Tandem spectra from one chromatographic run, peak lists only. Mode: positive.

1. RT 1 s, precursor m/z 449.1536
m/z  相対強度
153.138  11
222.864  7
236.107  100
303.025  20
367.182  3
389.006  26
402.728  11
403.858  7
405.818  3
411.909  4
430.775  7
431.302  62
431.909  3
433.008  58

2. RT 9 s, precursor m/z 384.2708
m/z  相対強度
131.045  5
166.144  5
227.200  11
254.910  100
286.320  4
312.045  4
339.864  5
342.949  14
356.182  2
365.951  49
366.801  19
375.408  4

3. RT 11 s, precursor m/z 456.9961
m/z  相対強度
173.073  33
210.818  5
217.182  5
237.223  9
313.308  10
316.077  21
356.181  15
377.219  13
383.076  21
389.902  18
395.318  13
397.038  13
409.493  13
410.894  57
415.944  24
418.495  9
420.146  10
429.411  10
438.878  100
440.136  9
447.939  43
448.722  24

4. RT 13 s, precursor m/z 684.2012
m/z  相対強度
266.970  4
340.970  20
354.973  13
428.955  100
569.636  3
570.527  3
575.831  2
576.953  3
602.732  3
612.809  5
630.504  10
637.724  2
638.884  4
651.547  3
665.871  5
666.584  5
669.102  2

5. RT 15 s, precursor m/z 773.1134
m/z  相対強度
208.045  13
357.399  14
536.182  9
646.233  20
669.413  24
676.683  18
684.818  5
693.364  5
707.494  15
745.140  16
754.850  34
756.685  11
760.249  100
763.945  14

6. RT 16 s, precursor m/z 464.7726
m/z  相対強度
171.196  26
217.076  24
274.981  28
302.054  31
303.064  71
317.031  22
319.117  28
339.357  14
345.128  14
348.820  30
359.098  34
382.243  17
391.330  31
403.179  37
406.187  17
407.256  55
419.039  50
432.259  42
446.149  75
447.242  100
455.380  27
456.076  32

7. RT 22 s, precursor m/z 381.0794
m/z  相対強度
120.928  3
187.082  5
200.914  39
207.051  4
208.902  5
218.964  36
237.297  3
249.049  17
264.278  3
265.246  4
307.288  2
309.368  3
320.790  8
335.171  4
337.050  5
338.066  3
348.194  13
349.219  7
351.050  3
362.153  11
363.090  100
364.248  12

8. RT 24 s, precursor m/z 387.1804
m/z  相対強度
96.898  5
103.043  3
104.971  100
108.929  2
118.950  8
126.915  18
136.966  3
144.910  4
232.982  4
245.065  3
262.955  14
265.075  9
281.018  29
369.157  4

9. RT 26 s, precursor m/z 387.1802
m/z  相対強度
96.915  4
102.921  3
104.965  100
108.903  3
118.935  9
126.915  18
136.954  3
144.933  5
232.920  5
244.963  3
262.908  16
265.029  10
280.994  30
369.074  4

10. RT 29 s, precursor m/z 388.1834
m/z  相対強度
96.900  6
103.025  4
104.940  100
105.960  60
108.912  3
118.920  8
119.970  5
126.915  19
127.920  9
137.001  2
145.000  7
146.034  3
234.063  5
246.074  4
262.932  9
263.902  16
265.086  4
266.009  10
280.964  17
281.999  32
370.077  10
371.169  5

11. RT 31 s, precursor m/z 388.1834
m/z  相対強度
96.958  7
103.087  3
104.957  100
105.964  59
108.993  3
119.049  10
120.082  4
126.891  21
127.998  8
144.923  6
146.018  3
233.082  3
234.026  3
246.053  3
262.972  9
263.935  17
265.114  4
266.133  9
280.936  16
281.987  36
370.086  10

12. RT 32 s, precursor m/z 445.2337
m/z  相対強度
260.949  7
274.867  10
341.057  10
409.100  2
427.100  22
428.323  4
428.919  100

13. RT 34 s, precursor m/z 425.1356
m/z  相対強度
117.045  4
137.140  5
228.000  6
245.138  4
256.780  4
297.137  5
341.342  13
342.318  4
365.192  14
367.213  13
381.137  5
388.814  8
389.407  5
392.224  5
393.131  15
405.406  5
406.296  23
407.246  100
408.175  9
409.175  13
412.957  5
416.321  6

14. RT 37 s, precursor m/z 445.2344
m/z  相対強度
261.038  3
274.884  30
341.136  6
408.860  3
427.138  20
428.306  4
428.960  100

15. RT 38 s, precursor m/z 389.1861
m/z  相対強度
97.054  4
104.953  100
105.932  61
107.060  10
118.937  11
119.961  5
127.074  15
128.018  11
129.037  9
145.039  4
147.161  5
247.064  5
263.030  4
264.022  8
265.038  16
266.026  3
267.197  7
282.097  14
283.003  24
361.364  4
371.159  28
372.259  5

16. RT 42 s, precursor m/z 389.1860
m/z  相対強度
97.057  5
104.982  100
105.962  65
107.046  13
119.022  10
120.041  10
127.031  16
127.851  10
128.968  9
137.094  3
155.057  3
247.073  3
263.087  6
264.025  7
265.042  17
266.055  6
267.108  8
281.037  7
281.999  21
283.121  28
343.268  3
371.164  17

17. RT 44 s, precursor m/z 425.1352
m/z  相対強度
107.046  5
135.110  8
197.956  4
225.147  6
233.137  6
253.224  4
257.127  6
261.091  2
296.983  12
298.843  10
305.320  9
315.051  6
333.404  5
336.135  6
364.409  5
372.685  10
389.262  26
406.136  7
406.673  47
407.305  100
408.058  8
417.045  5

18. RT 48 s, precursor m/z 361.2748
m/z  相対強度
91.016  14
105.068  14
117.053  18
119.079  21
120.981  11
129.013  12
130.990  24
133.065  16
145.109  13
147.089  11
157.108  22
171.057  28
175.132  12
185.024  15
187.179  11
199.187  12
201.147  14
203.127  64
213.163  13
269.186  100
287.185  15
343.182  16

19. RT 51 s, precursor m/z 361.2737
m/z  相対強度
90.962  11
104.981  12
118.998  23
128.927  12
130.957  26
133.013  16
145.061  13
147.018  14
157.054  22
159.113  12
161.012  12
171.017  24
175.118  12
185.171  15
187.191  14
189.055  13
199.191  12
201.091  17
203.094  67
269.143  100
287.184  23
343.266  17

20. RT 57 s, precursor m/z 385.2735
m/z  相対強度
90.942  28
105.048  18
116.975  26
119.059  24
128.955  22
130.994  40
132.954  35
145.085  33
147.069  21
157.088  24
159.132  29
161.065  23
168.974  23
171.025  32
173.142  30
183.053  19
185.021  22
199.053  18
213.206  20
214.882  100
232.979  24
367.109  50

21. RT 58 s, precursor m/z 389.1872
m/z  相対強度
96.970  4
104.968  100
105.965  70
107.034  15
119.009  4
120.021  8
121.061  4
127.018  19
128.138  4
129.099  6
144.989  5
246.088  2
263.995  10
265.062  25
266.079  12
267.175  5
270.188  4
281.045  5
282.081  15
283.115  27
371.100  20

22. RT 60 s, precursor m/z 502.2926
m/z  相対強度
269.244  5
287.118  6
330.221  3
361.162  100
441.210  12
459.215  4
484.149  97

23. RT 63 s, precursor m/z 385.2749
m/z  相対強度
91.020  61
105.086  54
116.950  75
118.970  61
128.941  51
131.012  100
133.001  60
143.051  42
145.015  89
146.993  61
157.000  50
158.996  49
161.048  55
169.018  51
171.106  55
173.045  50
181.098  38
183.151  42
185.068  50
187.081  43
199.060  39
214.966  55

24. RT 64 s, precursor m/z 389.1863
m/z  相対強度
104.945  100
106.064  55
107.047  10
109.029  2
119.057  10
120.141  7
126.973  11
127.957  9
129.041  4
137.049  3
235.027  3
245.248  2
246.127  3
263.140  2
264.128  7
265.044  20
266.016  4
267.082  8
280.957  4
282.064  20
283.069  27
371.237  14

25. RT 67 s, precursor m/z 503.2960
m/z  相対強度
221.155  3
270.236  3
280.952  20
288.263  5
361.313  9
362.248  64
415.071  5
442.142  7
460.293  4
485.130  100

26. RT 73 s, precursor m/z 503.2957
m/z  相対強度
221.022  13
280.981  100
288.296  3
298.719  4
341.031  13
361.285  2
362.273  14
414.964  20
442.200  6
442.947  5
460.275  8
485.092  26
486.182  4

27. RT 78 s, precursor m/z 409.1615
m/z  相対強度
95.091  6
133.143  13
136.956  11
223.003  30
237.040  15
240.092  33
283.273  7
289.119  95
299.236  13
318.768  13
349.163  41
349.727  7
364.082  43
373.079  34
381.140  12
391.372  100
392.364  7
399.782  51
400.863  15

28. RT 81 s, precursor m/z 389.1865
m/z  相対強度
96.993  6
104.960  100
105.965  76
106.944  19
119.017  7
120.041  5
126.917  16
127.964  11
129.061  7
137.101  5
145.007  2
146.026  3
235.172  2
263.035  4
264.047  12
265.034  20
266.138  4
267.124  10
280.991  6
281.948  16
283.109  35
371.187  8

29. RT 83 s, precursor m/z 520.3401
m/z  相対強度
184.007  75
281.101  7
282.035  10
502.317  100
504.067  15

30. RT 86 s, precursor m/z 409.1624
m/z  相対強度
121.004  15
135.091  3
145.091  3
222.778  8
233.273  3
237.091  5
239.091  4
247.273  3
265.273  4
267.182  4
287.235  8
289.118  100
291.139  8
293.364  4
296.230  13
323.234  8
362.727  4
371.000  3
372.956  10
390.771  9
391.328  40
392.325  11

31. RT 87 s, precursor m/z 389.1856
m/z  相対強度
96.998  6
104.971  100
105.930  62
107.056  13
119.091  7
120.047  6
120.992  4
126.860  12
128.059  11
129.004  4
137.156  3
146.019  3
234.056  4
264.025  11
265.058  17
266.087  4
267.109  11
281.044  8
282.082  15
283.096  29
328.860  3
371.217  10

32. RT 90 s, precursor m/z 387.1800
m/z  相対強度
96.916  4
102.969  2
104.989  100
108.902  3
118.954  8
126.903  15
136.979  3
144.898  4
232.949  4
244.969  4
262.956  15
265.033  9
280.997  27
369.073  3

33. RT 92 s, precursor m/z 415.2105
m/z  相対強度
117.084  3
118.979  100
127.019  6
133.060  5
144.931  2
247.077  2
277.099  5
295.036  14
326.991  27
341.116  5
397.128  7

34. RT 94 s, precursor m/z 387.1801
m/z  相対強度
96.917  5
102.936  3
104.988  100
109.013  3
118.973  9
126.906  17
136.973  4
144.893  5
232.959  3
244.973  4
262.968  15
265.028  9
280.978  32
369.156  5

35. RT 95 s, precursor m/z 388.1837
m/z  相対強度
96.967  4
97.936  3
102.976  5
104.951  100
105.967  60
108.999  4
110.047  3
119.041  12
120.029  9
126.957  23
127.950  10
137.105  4
145.015  7
233.976  5
246.142  4
263.008  7
264.003  16
265.118  3
266.063  10
280.977  18
282.001  35
370.215  9

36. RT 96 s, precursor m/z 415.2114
m/z  相対強度
116.967  3
118.980  100
127.066  6
133.052  8
247.065  4
251.226  2
276.978  5
279.118  5
294.996  16
326.905  23
328.017  2
340.971  3
397.208  4

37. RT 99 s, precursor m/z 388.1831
m/z  相対強度
97.032  3
104.965  100
105.962  59
108.876  4
119.055  10
120.004  7
127.003  18
128.061  6
137.037  2
145.019  5
145.989  3
233.117  2
233.891  4
246.168  4
263.012  6
264.060  14
264.952  6
266.114  9
280.955  15
281.937  28
328.109  2
370.115  10

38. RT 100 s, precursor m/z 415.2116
m/z  相対強度
117.084  3
118.961  100
127.050  9
133.049  6
150.996  3
247.104  2
277.047  6
279.121  3
295.068  14
326.888  22
341.009  2
397.296  5

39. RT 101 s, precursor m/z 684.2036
m/z  相対強度
281.145  3
341.114  26
355.081  15
428.940  100
445.101  2
634.573  4
675.042  2

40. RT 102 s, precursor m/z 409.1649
m/z  相対強度
140.909  6
148.865  10
200.134  18
215.136  11
239.871  14
247.224  12
259.909  7
265.053  13
279.091  6
283.273  7
289.201  98
290.056  14
335.091  7
347.136  13
349.046  24
356.408  12
363.267  81
364.286  60
364.818  6
373.164  27
391.340  100
392.140  39

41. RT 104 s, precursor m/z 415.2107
m/z  相対強度
96.955  2
117.021  2
118.992  100
127.055  9
132.958  7
246.985  2
277.119  5
279.174  4
295.018  15
327.010  17
341.074  4
397.161  4

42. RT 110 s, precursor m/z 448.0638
m/z  相対強度
175.091  3
262.273  3
322.273  4
330.045  10
344.273  3
357.273  3
363.364  3
387.857  10
389.455  3
401.768  8
411.900  24
420.137  5
429.681  9
430.289  45
431.455  3
432.019  100

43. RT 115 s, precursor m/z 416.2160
m/z  相対強度
118.984  100
119.991  71
126.934  9
128.029  2
133.028  7
278.043  4
295.049  5
296.111  11
327.929  18
342.011  2
398.133  7
399.705  2

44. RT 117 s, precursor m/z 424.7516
m/z  相対強度
194.091  4
243.732  13
266.227  8
288.875  9
293.865  8
305.276  15
311.273  4
364.182  4
365.048  8
366.049  16
379.097  28
380.768  9
382.039  12
388.364  4
389.418  10
395.129  8
397.328  9
406.213  70
407.247  100

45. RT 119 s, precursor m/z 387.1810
m/z  相対強度
97.113  4
104.957  100
109.150  3
118.988  8
126.931  21
136.908  2
145.073  4
203.173  2
233.034  4
244.993  4
262.941  17
265.036  8
280.964  35
327.047  9
341.053  2
369.138  24

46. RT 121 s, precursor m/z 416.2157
m/z  相対強度
119.003  100
119.968  61
127.012  6
133.001  6
134.010  5
252.137  2
277.278  2
278.022  3
295.063  6
296.097  11
327.062  2
328.064  12
342.178  3
379.811  2
397.773  6

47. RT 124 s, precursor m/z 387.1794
m/z  相対強度
97.028  4
103.086  3
104.968  100
118.890  14
127.027  17
137.026  4
144.995  4
173.041  2
221.096  3
233.096  3
245.162  4
263.031  18
265.137  3
281.042  26
326.949  10
329.222  3
331.408  3
341.213  4
369.053  40

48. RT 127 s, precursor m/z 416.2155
m/z  相対強度
118.985  100
119.950  53
126.982  8
128.015  4
133.073  8
134.124  6
277.035  5
277.983  5
280.033  3
295.040  7
296.119  17
326.967  3
327.964  17
342.179  3
398.157  8

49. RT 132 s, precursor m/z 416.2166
m/z  相対強度
109.036  3
118.969  100
119.974  52
127.007  8
128.085  4
133.080  7
278.066  4
279.139  3
295.035  7
296.081  17
326.986  5
328.073  14
341.981  5
369.907  2
398.193  11

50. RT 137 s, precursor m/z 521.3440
m/z  相対強度
184.065  52
185.041  15
283.120  4
503.248  100
504.048  3
505.003  4

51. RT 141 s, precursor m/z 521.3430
m/z  相対強度
183.980  55
184.977  15
503.249  100

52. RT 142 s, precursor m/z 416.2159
m/z  相対強度
118.985  100
120.036  60
127.009  6
128.088  3
133.033  6
134.098  4
144.972  3
259.070  3
277.144  2
277.973  2
280.150  2
295.085  12
296.048  13
326.965  4
327.982  13
329.005  2
397.768  3
398.270  3

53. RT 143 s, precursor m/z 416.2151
m/z  相対強度
117.077  2
118.976  100
119.971  62
126.986  10
133.037  8
134.164  5
278.108  5
295.126  8
296.034  10
327.933  13
341.952  3
398.293  6

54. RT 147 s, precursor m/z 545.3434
m/z  相対強度
184.005  48
185.032  14
527.287  100

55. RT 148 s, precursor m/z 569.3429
m/z  相対強度
183.994  38
185.043  11
551.333  100

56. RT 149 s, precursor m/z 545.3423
m/z  相対強度
183.951  50
185.107  14
526.911  10
527.429  100

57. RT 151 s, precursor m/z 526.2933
m/z  相対強度
293.246  5
311.298  5
385.213  75
465.350  12
481.402  2
483.266  3
507.512  3
508.124  100
509.186  20

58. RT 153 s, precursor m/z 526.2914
m/z  相対強度
293.181  4
311.053  3
327.288  2
385.237  66
465.453  7
483.239  2
508.152  100
509.197  21

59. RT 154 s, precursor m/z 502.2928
m/z  相対強度
269.263  4
287.234  7
361.170  72
441.290  16
443.294  9
459.220  5
484.144  100
485.175  17

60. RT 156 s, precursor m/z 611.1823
m/z  相対強度
184.096  5
221.146  5
249.870  2
266.923  6
281.043  3
282.048  2
311.257  6
313.318  9
355.076  59
355.992  100
371.006  5
372.106  9
425.377  5
528.447  3
551.416  6
575.483  8
577.817  4
579.286  2
592.402  6
593.191  13
594.020  3

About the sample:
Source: Mus musculus
Acquired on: LTQ-FT Thermo Scientific
Run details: method: TG positive mode LC-MS, LTQ ion trap; treatment: fasted, normal chow diet; material: hepatocyte lipid droplets; genotype: wild type
Title: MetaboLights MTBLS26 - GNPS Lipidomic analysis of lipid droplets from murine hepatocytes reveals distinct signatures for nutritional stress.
